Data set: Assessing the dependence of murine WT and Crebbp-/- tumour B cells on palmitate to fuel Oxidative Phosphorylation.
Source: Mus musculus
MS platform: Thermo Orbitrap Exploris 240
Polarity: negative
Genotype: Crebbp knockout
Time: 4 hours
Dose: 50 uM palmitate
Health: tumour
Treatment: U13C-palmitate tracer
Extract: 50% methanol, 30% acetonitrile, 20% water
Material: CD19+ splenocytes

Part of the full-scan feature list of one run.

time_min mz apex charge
1.61 140.072 3.4e5 -
1.61 244.119 3.2e5 -
1.61 229.072 1.9e5 -
1.61 102.056 1.9e5 -
1.61 282.098 1.8e5 -
1.61 147.030 1.2e5 -
1.61 240.088 1.1e5 -
1.61 203.056 9.2e4 -
1.61 98.967 9.1e4 -
1.61 328.140 7.9e4 -
1.61 298.047 6.9e4 -
1.61 255.088 6.0e4 -
1.61 605.258 5.5e4 -
1.63 173.046 2.7e5 -
1.63 207.066 1.4e5 -
1.63 79.957 1.2e5 -
1.63 329.124 1.1e5 -
1.63 184.109 9.9e4 -
1.63 189.077 9.3e4 -
1.63 142.051 7.4e4 -
1.63 779.581 6.1e4 -
1.64 218.103 6.8e5 1
1.64 283.276 8.2e4 -
1.64 175.061 7.2e4 -
1.64 186.077 4.7e4 -
1.66 91.040 1.8e5 -
1.66 116.035 7.0e4 -
1.66 110.072 5.5e4 -
1.67 166.049 7.2e4 -
1.67 193.051 3.6e4 -
1.69 116.929 4.1e5 -
1.69 74.025 2.0e5 -
1.69 90.971 1.4e5 -
1.69 308.057 7.9e4 -
1.69 103.040 5.0e4 -
1.69 137.036 4.8e4 -
1.69 86.043 4.5e4 -
1.69 87.027 4.4e4 -
1.69 154.051 4.3e4 -
1.69 305.994 4.2e4 -
1.69 147.045 3.8e4 -
1.69 167.035 3.6e4 -
1.70 105.038 2.1e5 -
1.70 133.051 1.2e5 -
1.70 380.186 6.3e4 -
1.70 399.124 5.7e4 -
1.70 300.026 5.5e4 -
1.70 94.993 5.0e4 -
1.72 100.986 1.0e5 -
1.72 119.035 9.7e4 -
1.72 191.035 7.9e4 -
1.72 112.999 7.1e4 -
1.72 130.051 5.8e4 -
1.72 125.024 5.1e4 -
1.72 102.020 5.1e4 -
1.72 169.054 4.1e4 -
1.73 378.146 1.0e5 -
1.73 167.054 9.4e4 -
1.73 379.138 6.9e4 -
1.73 135.030 5.0e4 -
1.73 443.150 4.0e4 -
1.75 505.151 4.8e4 -
1.75 123.045 4.3e4 -
1.77 73.030 7.0e5 -
1.77 93.001 9.2e4 -
1.77 127.051 5.7e4 -
1.77 654.238 3.8e4 -
1.78 632.256 1.7e5 1
1.78 118.051 1.4e5 -
1.78 165.058 1.1e5 -
1.78 272.019 9.9e4 -
1.78 266.038 4.5e4 -
1.78 253.086 3.9e4 -
1.78 350.095 3.7e4 -
1.80 355.098 2.8e5 1
1.80 181.072 5.5e4 -
1.80 159.030 5.3e4 -
1.80 240.022 5.1e4 -
1.80 160.062 4.8e4 -
1.80 395.090 4.7e4 -
1.80 199.038 4.0e4 -
1.81 206.047 4.9e5 1
1.81 250.037 1.7e5 -
1.81 172.958 1.5e5 -
1.81 194.906 1.3e5 -
1.81 268.071 4.5e4 -
1.83 421.168 1.9e5 -
1.83 290.029 9.0e4 -
1.83 158.046 4.1e4 -
1.83 166.062 3.8e4 -
1.84 166.051 6.8e4 -
1.87 117.056 3.6e4 -
1.89 91.022 6.3e5 -
1.89 126.020 4.6e4 -
1.89 76.040 3.7e4 -
1.90 556.326 3.3e5 1
1.90 183.078 9.3e4 -
1.90 124.040 6.8e4 -
1.90 255.226 5.9e4 -
1.90 585.360 3.9e4 -
